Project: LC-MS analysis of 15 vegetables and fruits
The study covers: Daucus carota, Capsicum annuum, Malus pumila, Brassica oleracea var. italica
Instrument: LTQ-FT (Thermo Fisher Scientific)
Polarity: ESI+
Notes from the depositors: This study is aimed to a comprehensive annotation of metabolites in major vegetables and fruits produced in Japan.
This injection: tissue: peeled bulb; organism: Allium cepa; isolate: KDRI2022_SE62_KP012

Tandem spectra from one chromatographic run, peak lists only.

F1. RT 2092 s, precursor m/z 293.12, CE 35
strong (>30%): 146.92 163.87
medium (5-30%): 276.02
weak (<5%): 104.85

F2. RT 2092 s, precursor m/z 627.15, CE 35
strong (>30%): 465.03
medium (5-30%): 303.04

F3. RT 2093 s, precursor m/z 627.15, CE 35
strong (>30%): 465.06 466.03
medium (5-30%): 303.10 304.07

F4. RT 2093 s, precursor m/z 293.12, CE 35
strong (>30%): 146.89 147.90 163.93 164.90
medium (5-30%): 104.91 277.07
weak (<5%): 275.97

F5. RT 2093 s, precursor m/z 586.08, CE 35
strong (>30%): 457.03
medium (5-30%): 242.90 353.99 511.02
weak (<5%): 439.03

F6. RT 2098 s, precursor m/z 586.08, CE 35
strong (>30%): 457.02
medium (5-30%): 242.97 354.05 511.00
weak (<5%): 439.05

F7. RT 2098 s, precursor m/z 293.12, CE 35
strong (>30%): 146.88 147.89 163.91 164.87
medium (5-30%): 277.02
weak (<5%): 104.84 231.07 275.98

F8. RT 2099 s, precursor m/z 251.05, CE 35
strong (>30%): 129.90 175.91 176.93 187.95 234.00
medium (5-30%): 115.93 147.88 169.95 215.91 217.09 233.10
weak (<5%): 111.93 167.01 168.01 175.03

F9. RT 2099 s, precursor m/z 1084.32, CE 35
strong (>30%): 1062.86 1065.46 1068.06
medium (5-30%): 1041.63 1044.28 1046.50 1047.18 1049.48 1051.93 1054.09 1055.38 1056.35 1057.40 1059.65 1060.45 1061.48 1066.13 1067.35 1069.51 1070.50 1071.43 1072.47

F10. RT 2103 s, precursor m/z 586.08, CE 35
strong (>30%): 457.02
medium (5-30%): 243.02 353.98 510.98
weak (<5%): 439.04

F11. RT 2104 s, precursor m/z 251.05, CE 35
strong (>30%): 115.93 129.86 175.91 176.89 187.92 233.92
medium (5-30%): 147.94 167.07 175.04 215.84 217.05 233.11
weak (<5%): 111.97 165.97 168.09 170.02

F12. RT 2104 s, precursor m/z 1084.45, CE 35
strong (>30%): 1049.23 1062.84 1065.59 1067.49 1068.22 1069.84
medium (5-30%): 1012.93 1018.80 1022.95 1034.41 1040.62 1041.72 1044.26 1046.68 1051.44 1055.48 1058.20 1060.05 1061.04 1064.03 1070.49 1071.66

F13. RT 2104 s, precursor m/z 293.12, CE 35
strong (>30%): 146.92 147.95 163.92 164.99
medium (5-30%): 104.86 249.03 276.07 277.08
weak (<5%): 170.96

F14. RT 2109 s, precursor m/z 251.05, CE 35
strong (>30%): 129.95 175.93 176.92 188.00 233.97
medium (5-30%): 115.92 147.88 165.96 169.99 175.18 215.91 216.99 233.12
weak (<5%): 111.88 166.97

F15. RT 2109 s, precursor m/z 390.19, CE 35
strong (>30%): 261.08
medium (5-30%): 131.94
weak (<5%): 244.07

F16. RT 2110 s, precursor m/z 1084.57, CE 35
strong (>30%): 1060.41 1062.87 1065.53 1067.79
medium (5-30%): 982.75 1023.10 1031.02 1034.53 1044.55 1046.49 1047.19 1049.13 1051.67 1052.59 1057.94 1059.30 1061.65 1063.64 1068.73 1069.92 1070.77 1071.91

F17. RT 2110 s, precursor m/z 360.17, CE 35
strong (>30%): 130.94 162.95 295.62
medium (5-30%): 129.96 322.53 342.04 351.80
weak (<5%): 161.84 180.03 324.80

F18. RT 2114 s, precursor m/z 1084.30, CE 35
strong (>30%): 1047.06 1062.82 1065.37 1067.83 1069.07 1069.90
medium (5-30%): 1014.79 1023.61 1028.56 1049.61 1050.87 1051.84 1053.74 1054.70 1059.14 1060.32 1061.30 1064.24 1067.19 1070.70 1071.76 1073.10

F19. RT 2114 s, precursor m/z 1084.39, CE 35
strong (>30%): 1062.79 1065.34 1067.99
medium (5-30%): 1004.22 1030.41 1037.73 1039.13 1041.78 1044.20 1046.92 1049.36 1051.59 1057.75 1059.28 1060.46 1061.66 1063.55 1067.00 1069.28 1070.50 1071.53 1072.33

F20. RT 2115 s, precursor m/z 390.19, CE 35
strong (>30%): 261.06
medium (5-30%): 132.02
weak (<5%): 244.18

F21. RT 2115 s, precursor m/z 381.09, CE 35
strong (>30%): 252.19 335.09 363.17 372.41
medium (5-30%): 175.09 196.12 206.95 253.99 264.22 269.32 291.12 300.11 304.93 308.36 309.40 316.44 327.26 337.14 339.94 343.36 364.04 374.69

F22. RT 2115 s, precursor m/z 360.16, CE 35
strong (>30%): 295.57 322.59
medium (5-30%): 129.84 130.94 161.93 162.97 179.00 219.02 308.04 351.45
weak (<5%): 202.01 243.09 243.97 283.01 348.13 352.15

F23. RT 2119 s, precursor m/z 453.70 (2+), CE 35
strong (>30%): 201.03 353.74 410.37 430.82 706.11
medium (5-30%): 164.91 172.97 181.94 245.14 286.09 346.11 363.30 380.18 394.30 422.68 444.74 525.06 707.23 725.19
weak (<5%): 146.02 281.08 406.08

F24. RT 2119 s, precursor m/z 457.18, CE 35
strong (>30%): 421.10 439.11
medium (5-30%): 373.17
weak (<5%): 274.08 403.11

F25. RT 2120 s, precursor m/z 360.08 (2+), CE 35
strong (>30%): 295.58 322.62
medium (5-30%): 129.90 162.03 178.96 219.00 308.08 348.11 351.45 372.02 412.03 461.03 470.02 590.10
weak (<5%): 244.15 283.07

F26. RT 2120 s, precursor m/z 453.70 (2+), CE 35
strong (>30%): 200.99 410.33 430.92 706.08
medium (5-30%): 164.99 173.06 182.01 245.04 286.16 346.20 353.84 363.31 380.21 422.84 431.86 444.80 525.08 526.15 707.14 725.20 726.11
weak (<5%): 406.06

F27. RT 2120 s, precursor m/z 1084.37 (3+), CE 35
strong (>30%): 1065.34 1068.00 1220.99 1223.98 1227.02 1239.83 1242.90 1245.68
medium (5-30%): 1049.17 1060.18 1062.98 1069.92 1070.61 1180.85 1183.04 1204.91 1207.95 1215.63 1217.94 1218.57 1232.52 1240.65

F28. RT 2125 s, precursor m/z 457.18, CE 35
strong (>30%): 421.10 439.13
medium (5-30%): 373.19
weak (<5%): 274.03 403.23

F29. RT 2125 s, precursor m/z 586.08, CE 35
strong (>30%): 457.02
medium (5-30%): 242.97 354.04 511.03
weak (<5%): 439.08

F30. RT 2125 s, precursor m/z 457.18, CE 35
strong (>30%): 422.13 440.09
medium (5-30%): 374.17
weak (<5%): 404.20

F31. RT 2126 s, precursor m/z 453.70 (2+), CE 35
strong (>30%): 201.00 410.19 430.85 706.06
medium (5-30%): 145.95 164.92 173.09 182.06 245.17 286.15 346.09 353.63 354.34 363.16 380.12 394.39 410.80 422.93 444.83 525.11 707.09 725.10

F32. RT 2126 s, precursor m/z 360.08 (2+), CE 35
strong (>30%): 295.57 322.55
medium (5-30%): 129.88 161.91 219.00 308.15 351.51 372.07 412.02 461.06 470.11 590.05
weak (<5%): 179.02 244.06 282.97 348.09 515.08

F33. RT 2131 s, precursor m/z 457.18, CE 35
strong (>30%): 421.18 439.12
medium (5-30%): 373.24
weak (<5%): 274.01 403.14

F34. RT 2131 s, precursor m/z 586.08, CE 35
strong (>30%): 457.03
medium (5-30%): 242.94 354.07 510.99
weak (<5%): 439.03

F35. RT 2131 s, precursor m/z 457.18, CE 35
strong (>30%): 422.07 440.06
medium (5-30%): 374.18
weak (<5%): 404.15

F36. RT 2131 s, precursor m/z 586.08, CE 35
strong (>30%): 457.05
medium (5-30%): 353.97 458.10 511.01
weak (<5%): 242.97 439.10

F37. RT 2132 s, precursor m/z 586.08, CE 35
strong (>30%): 457.07 458.07 459.09
medium (5-30%): 244.95 356.01 512.07 513.09
weak (<5%): 242.93 354.00 355.02 441.13 570.07

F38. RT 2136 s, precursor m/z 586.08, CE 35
strong (>30%): 457.01
medium (5-30%): 354.08 511.00
weak (<5%): 242.92 439.01

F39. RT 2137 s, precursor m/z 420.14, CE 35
strong (>30%): 291.04
medium (5-30%): 144.93 162.00 251.08
weak (<5%): 170.05

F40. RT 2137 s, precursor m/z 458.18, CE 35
strong (>30%): 422.05 440.16
medium (5-30%): 374.17 439.29
weak (<5%): 373.27 404.28

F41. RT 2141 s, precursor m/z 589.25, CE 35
strong (>30%): 295.08
medium (5-30%): 459.04 460.13

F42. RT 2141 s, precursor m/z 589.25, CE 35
strong (>30%): 295.07
medium (5-30%): 460.11

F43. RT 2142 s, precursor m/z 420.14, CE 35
strong (>30%): 291.03
medium (5-30%): 144.96 161.89 170.04 250.96

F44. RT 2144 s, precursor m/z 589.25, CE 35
strong (>30%): 295.07
weak (<5%): 278.08

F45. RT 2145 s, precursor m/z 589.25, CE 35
strong (>30%): 295.07

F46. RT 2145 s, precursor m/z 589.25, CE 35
strong (>30%): 295.24 296.19 297.02 412.82 462.12 573.50
medium (5-30%): 184.17 270.20 280.17 294.53 400.44 407.05 413.45 427.16 459.90 469.29 473.13 500.08 516.07 529.09 582.56
weak (<5%): 310.18

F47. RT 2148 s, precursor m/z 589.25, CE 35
strong (>30%): 295.09

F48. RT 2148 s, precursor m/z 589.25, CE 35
strong (>30%): 295.09

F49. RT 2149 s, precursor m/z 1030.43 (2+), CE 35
strong (>30%): 833.49 974.14
medium (5-30%): 894.13

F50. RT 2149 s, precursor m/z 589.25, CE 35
strong (>30%): 295.12 296.16 297.13
medium (5-30%): 232.05 277.91 279.10 280.06 310.14 460.42 462.04 485.00 500.44 544.55 573.26
weak (<5%): 186.07 212.88 233.33 277.18 309.06 551.80

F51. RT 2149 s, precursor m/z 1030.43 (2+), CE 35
strong (>30%): 1030.03

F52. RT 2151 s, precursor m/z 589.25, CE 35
strong (>30%): 295.18 296.17 297.14
medium (5-30%): 320.99 381.27 462.37 484.97 564.66
weak (<5%): 167.11 168.18 208.97 234.12 244.04 278.25 280.08 309.49 412.73 440.23 454.25

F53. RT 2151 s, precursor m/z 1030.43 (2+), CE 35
strong (>30%): 1031.12

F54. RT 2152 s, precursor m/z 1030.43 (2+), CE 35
strong (>30%): 1029.98

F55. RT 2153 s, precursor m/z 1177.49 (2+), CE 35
strong (>30%): 945.46

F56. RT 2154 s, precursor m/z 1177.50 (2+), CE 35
strong (>30%): 963.63

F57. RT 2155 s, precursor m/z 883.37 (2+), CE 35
strong (>30%): 818.26 1065.04 1066.70
medium (5-30%): 500.40

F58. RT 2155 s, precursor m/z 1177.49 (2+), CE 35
strong (>30%): 610.31

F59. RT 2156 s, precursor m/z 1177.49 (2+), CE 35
strong (>30%): 767.40

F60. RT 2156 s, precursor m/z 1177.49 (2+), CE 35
strong (>30%): 919.79 963.77

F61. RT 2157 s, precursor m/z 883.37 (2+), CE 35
strong (>30%): 792.41
medium (5-30%): 585.28 760.51 860.88

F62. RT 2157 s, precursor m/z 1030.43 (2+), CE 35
strong (>30%): 706.84 1013.68 1183.99
medium (5-30%): 593.17 783.22 930.79 957.22 1299.74

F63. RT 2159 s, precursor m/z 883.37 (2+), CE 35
strong (>30%): 393.46 416.17 567.94 636.12 866.36 982.43 1064.30 1256.56
medium (5-30%): 864.33
